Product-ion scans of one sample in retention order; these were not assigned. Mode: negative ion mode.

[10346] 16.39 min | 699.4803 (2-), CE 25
152.995:20 206.104:9 215.002:16 215.022:16 253.218:68 281.249:100 282.252:11 283.469:10 389.212:30 417.245:18 619.830:10 1232.455:11

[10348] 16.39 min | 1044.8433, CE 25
80.144:34 86.506:38 118.347:34 146.149:40 301.950:100 303.233:83

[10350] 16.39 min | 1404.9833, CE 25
78.958:52 152.996:67 209.235:20 253.218:100 254.221:78 255.226:39 281.251:55 282.252:40 282.315:18 283.256:30 389.214:26 390.217:23 673.480:18 684.706:20 1365.725:20 1405.002:32

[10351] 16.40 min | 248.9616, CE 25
112.985:100

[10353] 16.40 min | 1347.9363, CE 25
78.958:47 98.019:9 128.984:7 152.995:74 199.169:10 227.202:65 253.218:77 255.234:100 281.250:51 363.195:23 389.212:23 391.226:53 409.236:8 417.239:9 526.644:9 617.419:14 645.454:28 671.477:8 673.484:15 1164.490:7 1347.929:20

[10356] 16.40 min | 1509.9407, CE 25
90.928:36 115.503:38 144.677:34 145.725:34 172.411:31 195.554:31 253.218:33 270.909:42 279.519:31 301.951:100 325.167:43 344.947:54 389.573:37 398.769:32 413.616:32 415.435:37 436.994:83 641.709:35 800.626:40 853.292:39 891.403:65 917.428:61 1022.668:41

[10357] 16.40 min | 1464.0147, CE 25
78.958:41 152.995:89 158.918:11 165.202:11 214.957:14 253.219:58 255.234:15 267.234:36 279.233:100 281.250:95 305.252:30 389.210:15 403.225:17 415.227:34 714.740:14

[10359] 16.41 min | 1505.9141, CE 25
76.880:46 84.492:48 92.633:44 253.219:99 278.001:45 281.251:100 803.909:53 1447.947:77

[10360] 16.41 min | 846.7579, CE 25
132.880:37 166.177:37 265.932:38 281.251:100 396.046:39

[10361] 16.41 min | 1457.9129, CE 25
80.621:75 133.272:78 583.795:81 693.525:93 1330.216:100

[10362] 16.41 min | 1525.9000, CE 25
99.477:100 191.855:94 261.777:88 403.257:97

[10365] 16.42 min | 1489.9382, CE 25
78.958:13 152.996:27 253.219:100 260.989:11 281.250:79 301.898:13 389.213:27 396.232:8 643.358:10 664.586:8 829.445:29 1421.949:62 1422.955:9

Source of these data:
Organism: Homo sapiens
MS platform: ABI Sciex 6600 TripleTOF
Study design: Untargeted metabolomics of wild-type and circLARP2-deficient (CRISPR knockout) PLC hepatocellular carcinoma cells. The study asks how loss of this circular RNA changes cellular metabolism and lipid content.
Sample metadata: strain: PLC/PRF/5 (PLC) hepatocellular carcinoma cell line; material: Cultured cells; genotype: circLARP2 knockout; chromatography: HILIC; ACQUITY UPLC BEH Amide (100 x 2.1mm,1.7um)
Title: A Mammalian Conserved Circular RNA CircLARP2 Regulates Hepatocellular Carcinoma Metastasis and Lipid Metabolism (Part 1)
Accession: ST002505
